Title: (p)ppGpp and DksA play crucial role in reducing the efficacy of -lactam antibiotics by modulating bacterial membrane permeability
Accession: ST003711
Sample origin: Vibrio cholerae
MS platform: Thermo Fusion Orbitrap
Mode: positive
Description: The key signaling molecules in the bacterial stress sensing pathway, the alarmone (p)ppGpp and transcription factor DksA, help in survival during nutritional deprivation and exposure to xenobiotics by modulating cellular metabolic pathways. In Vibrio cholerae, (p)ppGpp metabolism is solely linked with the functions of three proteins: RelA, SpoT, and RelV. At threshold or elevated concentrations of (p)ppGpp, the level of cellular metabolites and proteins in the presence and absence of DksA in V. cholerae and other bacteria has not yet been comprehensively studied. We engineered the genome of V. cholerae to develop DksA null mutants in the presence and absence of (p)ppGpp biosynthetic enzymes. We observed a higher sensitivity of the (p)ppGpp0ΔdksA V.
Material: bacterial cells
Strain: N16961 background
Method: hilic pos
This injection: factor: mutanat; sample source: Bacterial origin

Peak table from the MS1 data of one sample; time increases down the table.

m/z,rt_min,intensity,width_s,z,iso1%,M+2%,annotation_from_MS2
144.1021,5.20,5.6e5,14,1,9,-,
158.1541,5.23,6.0e5,12,1,11,-,
229.1547,5.23,8.3e4,12,1,13,-,C11H21N2O3+
118.0864,5.26,1.7e6,12,1,6,-,
156.0422,5.26,1.9e5,12,-,-,-,
176.1394,5.26,1.5e5,12,1,6,-,
241.2037,5.26,1.4e5,7,2,26,-,
150.0584,5.29,1.7e5,12,1,6,-,Methionine; C5H11NO2S [M+H]+
112.8959,5.32,2.9e5,186,-,-,-,
360.2130,5.38,9.2e4,11,1,18,-,
394.2895,5.38,8.8e4,7,-,-,-,
434.3127,5.38,8.3e4,7,1,26,-,
239.1060,5.47,2.1e5,7,-,-,-,C8H19N2O4S+
479.1873,5.47,1.4e5,9,1,24,-,
112.0507,5.47,1.2e5,7,-,-,-,
202.1802,5.47,9.9e4,7,-,-,-,
277.0619,5.47,8.5e4,7,-,-,-,
752.9288,5.47,7.5e4,9,-,-,-,
286.1762,5.50,1.5e5,7,1,11,-,
434.3127,5.50,7.9e4,7,-,-,-,
118.0864,5.53,4.2e5,11,1,6,-,C5H12NO2+
72.0809,5.53,1.1e5,11,-,-,-,
129.1023,5.53,1.0e5,14,1,7,-,C6H13N2O+
182.0812,5.59,1.8e5,9,1,11,-,C9H12NO3+
99.0918,5.59,7.9e4,12,-,-,-,C5H11N2+
247.0578,5.62,2.5e5,9,1,7,-,
159.1128,5.62,1.3e5,11,1,6,-,C7H15N2O2+
346.1973,5.62,1.0e5,9,1,15,-,
285.0136,5.62,7.9e4,9,-,-,-,
322.9696,5.62,7.2e4,9,-,-,-,
116.0708,5.65,6.4e5,9,1,5,-,
258.1700,5.65,2.5e5,9,1,15,-,C13H24NO4+
228.1707,5.68,9.1e4,11,1,13,-,
140.0020,5.71,2.6e5,50,1,4,-,
181.0285,5.71,2.3e5,50,1,8,-,
165.0509,5.71,8.2e4,53,1,7,14,
158.0125,5.74,7.7e4,46,-,-,-,
174.1601,5.77,1.8e5,41,1,10,-,C8H20N3O+
200.0230,5.77,7.7e4,39,1,8,-,
136.9403,5.80,3.1e5,34,-,-,-,
203.2230,5.80,1.7e5,20,1,10,-,Spermine; C10H26N4 [M+H]+
215.2230,5.80,9.4e4,32,1,11,-,C11H27N4+
234.9172,5.80,7.5e4,30,1,5,21,
236.1494,5.86,1.2e6,7,1,11,-,C10H22NO5+
274.1052,5.86,3.4e5,7,1,11,9,
294.2024,5.86,1.5e5,7,1,12,-,
141.1135,5.89,7.7e4,9,-,-,-,C6H13N4+
344.2657,5.89,7.0e4,50,-,-,-,
810.1331,5.95,3.3e5,9,1,27,6,Acetyl-CoA; C23H38N7O17P3S [M+H]+
246.1812,5.95,1.5e5,11,1,14,5,
786.1645,5.95,1.3e5,7,1,30,-,
259.0925,5.95,1.0e5,7,-,-,-,
161.0921,5.95,9.0e4,7,-,-,-,
261.1445,5.98,1.8e5,7,1,13,-,
355.0115,5.98,9.2e4,9,1,9,56,
143.0816,5.98,9.0e4,9,-,-,-,
768.1225,6.00,2.2e5,7,1,24,3,Coenzyme a; C21H36N7O16P3S [M+H]+
470.0474,6.00,1.6e5,9,1,11,-,
194.1176,6.00,1.1e5,55,1,12,-,C11H16NO2+
680.1101,6.03,1.6e5,7,-,-,-,C20H32N3O19P2+
104.1071,6.03,7.7e4,12,-,-,-,C5H14NO+
560.0792,6.06,1.4e6,7,1,17,4,C15H24N5O14P2+
598.0351,6.06,3.6e5,7,1,17,-,
90.0551,6.06,2.1e5,7,-,-,-,
646.0449,6.06,2.0e5,5,-,-,-,
635.9909,6.06,1.4e5,7,-,-,-,
719.3095,6.06,1.4e5,7,1,30,-,
684.0008,6.06,8.8e4,5,-,-,-,
582.0611,6.06,8.2e4,7,-,-,-,C15H23N5NaO14P2+
500.0580,6.06,7.4e4,7,-,-,-,
755.1421,6.09,2.4e5,7,-,-,-,
308.0911,6.09,2.3e5,9,1,11,-,
186.0164,6.09,1.6e5,5,-,-,-,
257.1244,6.09,1.3e5,9,1,10,-,C10H17N4O4+
346.0471,6.09,1.3e5,5,-,-,-,
300.0481,6.09,8.7e4,9,-,-,-,
286.0324,6.09,7.7e4,7,-,-,-,
757.2655,6.09,6.9e4,9,1,35,-,
148.0605,6.12,2.4e7,9,1,5,1,C5H9NO4 [M+H]+
130.0500,6.12,3.7e6,9,1,6,-,
175.0715,6.12,1.9e6,7,1,7,-,
102.0551,6.12,6.1e5,9,1,5,-,C4H8NO2+
84.0446,6.12,5.7e5,7,1,5,-,C4H6NO+
490.1767,6.12,4.7e5,5,1,20,-,
247.0938,6.12,4.0e5,14,1,11,-,
217.1183,6.12,3.9e5,7,1,10,-,
243.1088,6.12,1.7e5,9,1,7,-,C9H15N4O4+
287.0640,6.12,1.0e5,7,-,-,-,
149.0576,6.12,8.4e4,7,-,-,-,
231.0975,6.12,8.4e4,9,-,-,-,
381.0796,6.15,4.3e6,7,1,13,6,
162.0762,6.15,8.8e5,9,1,7,-,
365.1055,6.15,4.7e5,9,1,12,-,
249.1081,6.15,2.2e5,11,1,10,-,
584.0889,6.15,1.5e5,7,1,18,-,Uridine diphosphate glucose; C15H24N2O17P2 [M+NH4]+
144.0656,6.15,1.2e5,11,-,-,-,C6H10NO3+
332.0755,6.15,1.2e5,9,-,-,-,
517.0027,6.15,9.3e4,7,-,-,-,
343.1235,6.15,9.2e4,7,1,14,-,
728.2269,6.15,7.7e4,9,-,-,-,
689.1216,6.15,7.1e4,7,-,-,-,
348.0705,6.18,1.0e6,11,1,12,1,
360.1501,6.18,9.2e5,9,1,14,3,
235.0925,6.18,3.3e5,9,1,8,-,
217.0819,6.18,1.9e5,7,-,-,-,
325.1129,6.18,1.6e5,9,1,13,-,
120.0656,6.18,1.4e5,9,-,-,-,C4H10NO3+
273.0483,6.18,9.4e4,7,-,-,-,
162.1125,6.18,8.7e4,9,-,-,-,
173.0921,6.18,8.0e4,11,-,-,-,
306.1296,6.18,6.9e4,7,1,14,-,
203.1027,6.21,5.8e5,7,1,9,-,
136.0619,6.21,3.9e5,21,-,-,-,C5H6N5+
146.0925,6.21,1.5e5,7,-,-,-,4-guanidinobutanoic acid; C5H11N3O2 [M+H]+
277.1030,6.21,1.4e5,7,1,10,-,
325.0432,6.21,1.0e5,9,1,10,-,
386.0263,6.21,1.0e5,12,1,10,8,
182.0924,6.21,7.7e4,9,-,-,-,C8H12N3O2+
275.1351,6.24,8.1e5,9,1,12,-,
245.1133,6.24,3.7e5,7,-,-,-,
217.1295,6.24,2.8e5,7,1,10,-,
189.1346,6.24,2.1e5,9,1,9,-,C7H17N4O2+
247.1290,6.27,1.2e6,7,1,11,-,
292.1139,6.27,1.2e5,12,-,-,-,
233.1132,6.27,1.2e5,7,-,-,-,
285.0848,6.27,7.9e4,7,-,-,-,
147.0766,6.30,4.8e5,7,1,5,-,Glutamine; C5H10N2O3 [M+H]+
104.0707,6.30,8.8e4,7,-,-,-,C4H10NO2+
122.0813,6.33,5.1e5,9,1,5,-,
324.0592,6.33,1.8e5,11,1,9,-,
428.0368,6.33,1.7e5,21,1,10,-,
226.1550,6.33,1.1e5,9,-,-,-,
336.9488,6.33,8.0e4,12,-,-,-,
613.1594,6.36,7.5e5,7,1,21,7,
364.0653,6.36,2.4e5,11,1,11,-,
261.0370,6.36,1.7e5,11,1,6,-,
651.1153,6.36,1.4e5,7,1,24,14,
298.9929,6.36,1.3e5,12,1,7,8,
278.0636,6.36,1.1e5,12,1,8,-,C6H17NO9P+
133.0608,6.36,7.1e4,9,-,-,-,
274.1763,6.39,1.5e6,7,1,14,-,C12H24N3O4+
216.0633,6.39,5.1e5,7,-,-,-,
176.1030,6.39,2.2e5,9,1,7,-,Citrulline; C6H13N3O3 [M+H]+
254.0191,6.39,1.3e5,7,-,-,-,
159.0765,6.39,8.5e4,7,-,-,-,C6H11N2O3+
243.0265,6.39,7.2e4,9,-,-,-,
189.1235,6.42,2.1e6,9,1,9,1,C8H16N2O3 [M+H]+
462.2195,6.45,1.7e5,7,1,20,-,
291.1300,6.45,1.6e5,7,1,10,-,C10H19N4O6+
227.0792,6.45,8.3e4,9,-,-,-,
175.1078,6.48,1.1e5,9,-,-,-,C7H15N2O3+
156.0768,6.48,8.0e4,18,1,7,27,histidine; C6H9N3O2 [M+H]+
216.1708,6.51,3.6e6,11,1,11,1,C10H22N3O2+
174.8960,6.51,1.9e5,27,-,-,-,
310.8288,6.51,9.9e4,21,-,-,-,
320.1453,6.54,1.2e5,7,1,15,-,C12H22N3O7+
212.8518,6.57,9.9e4,41,-,-,-,
135.1016,6.57,8.7e4,231,-,-,-,
186.1603,6.59,9.4e5,11,1,10,-,C9H20N3O+
132.1150,6.65,7.7e4,11,-,-,-,
131.1180,6.68,1.0e7,9,1,0,-,
114.0915,6.68,2.0e6,11,1,0,-,C6H12NO+
132.1214,6.68,5.6e5,11,1,3,-,
115.0948,6.68,1.4e5,11,1,4,-,
72.0809,6.71,7.0e4,27,-,-,-,
630.1686,6.74,9.4e5,7,1,21,5,C19H34N7O13P2+
117.1024,6.74,6.0e5,11,1,6,-,C5H13N2O+
100.0759,6.74,4.1e5,9,1,5,-,C5H10NO+
668.1244,6.74,1.6e5,7,1,22,6,
275.2583,6.83,1.1e6,255,1,18,-,C16H35O3+
261.2425,6.86,5.0e5,255,1,16,-,C15H33O3+
292.2846,6.86,1.7e5,200,-,-,-,C16H38NO3+
462.1467,6.86,1.1e5,92,1,32,20,
278.2690,6.89,2.0e5,199,1,17,-,
217.1547,6.89,9.5e4,7,-,-,-,
193.1434,6.89,9.4e4,74,-,-,-,C9H21O4+
135.1017,6.89,9.2e4,28,1,8,-,
684.2558,6.92,2.0e5,7,1,26,-,
705.1851,6.92,1.0e5,7,1,23,-,
174.1601,6.92,8.6e4,7,-,-,-,
191.1026,6.92,7.5e4,7,-,-,-,2;6-diaminopimelic acid; C7H14N2O4 [M+H]+
314.7875,7.01,1.6e5,9,-,-,-,
232.8418,7.01,1.3e5,9,-,-,-,
376.7879,7.01,7.4e4,9,-,-,-,
276.8316,7.01,7.4e4,9,-,-,-,
136.9403,7.04,9.3e6,9,1,2,14,
234.9173,7.04,8.7e6,7,1,4,22,
332.8943,7.04,5.9e6,7,1,7,30,
176.8754,7.04,3.4e6,7,1,1,22,
430.8713,7.04,1.3e6,5,-,-,-,
290.8837,7.04,1.1e6,7,1,4,30,
318.8786,7.04,8.6e5,7,-,-,-,
94.9298,7.04,7.9e5,11,-,-,-,
372.8294,7.04,6.8e5,7,-,-,-,
220.9016,7.04,4.7e5,7,-,-,-,
432.8693,7.04,4.3e5,5,-,-,-,
470.8063,7.04,3.5e5,7,-,-,-,
122.9246,7.04,3.1e5,9,-,-,-,
112.8958,7.04,2.7e5,11,-,-,-,
374.8274,7.04,2.6e5,7,-,-,-,
